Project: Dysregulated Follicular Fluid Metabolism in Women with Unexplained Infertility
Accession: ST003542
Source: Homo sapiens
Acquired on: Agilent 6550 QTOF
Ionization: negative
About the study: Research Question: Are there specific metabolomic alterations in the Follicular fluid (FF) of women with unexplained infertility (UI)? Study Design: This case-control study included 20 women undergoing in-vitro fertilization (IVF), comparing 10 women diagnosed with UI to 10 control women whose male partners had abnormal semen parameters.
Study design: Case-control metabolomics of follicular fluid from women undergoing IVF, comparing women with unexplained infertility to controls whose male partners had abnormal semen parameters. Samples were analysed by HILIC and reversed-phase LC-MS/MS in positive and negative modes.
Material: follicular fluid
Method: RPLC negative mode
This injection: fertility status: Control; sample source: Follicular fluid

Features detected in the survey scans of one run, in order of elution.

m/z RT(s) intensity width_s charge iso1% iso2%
148.8586 192 3.9e3 362 - - -
167.0149 192 1.4e3 84 - - -
215.0222 192 1.1e3 14 - - -
186.9932 192 6.3e2 28 - - -
214.9212 192 4.5e2 41 - - -
256.2302 192 3.7e2 11 - - -
353.0013 194 1.3e3 21 - - -
178.9732 194 8.1e2 54 - - -
258.9152 194 7.6e2 60 - - -
248.9879 194 5.8e2 41 - - -
165.8338 194 5.1e2 51 - - -
196.8733 194 4.9e2 53 - - -
185.1137 194 3.8e2 12 - - -
270.8548 194 2.9e2 28 - - -
320.0790 195 4.7e2 29 - - -
180.8352 195 4.2e2 17 - - -
366.9955 195 3.5e2 20 - - -
258.8127 196 1.1e3 224 - - -
312.8777 196 7.2e2 9 - - -
266.9803 196 6.3e2 15 - - -
204.8204 196 4.8e2 45 - - -
362.9984 196 4.5e2 11 - - -
196.9998 196 4.4e2 10 - - -
262.0116 196 4.3e2 19 - - -
159.8535 199 8.4e2 20 - - -
177.8371 199 7.7e2 31 - - -
207.0364 199 6.8e2 26 - - -
168.9855 199 4.8e2 37 - - -
263.8427 199 4.4e2 14 - - -
320.7346 199 4.4e2 48 - - -
270.9755 199 4.3e2 18 - - -
304.0463 199 4.3e2 42 - - -
298.8984 199 3.8e2 17 - - -
376.9830 199 3.7e2 18 - - -
194.9238 199 3.0e2 7 - - -
210.9942 199 2.7e2 17 - - -
179.8362 200 9.8e2 89 - - -
330.9892 200 4.2e2 13 - - -
267.9906 200 3.2e2 18 - - -
254.7649 200 2.6e2 13 - - -
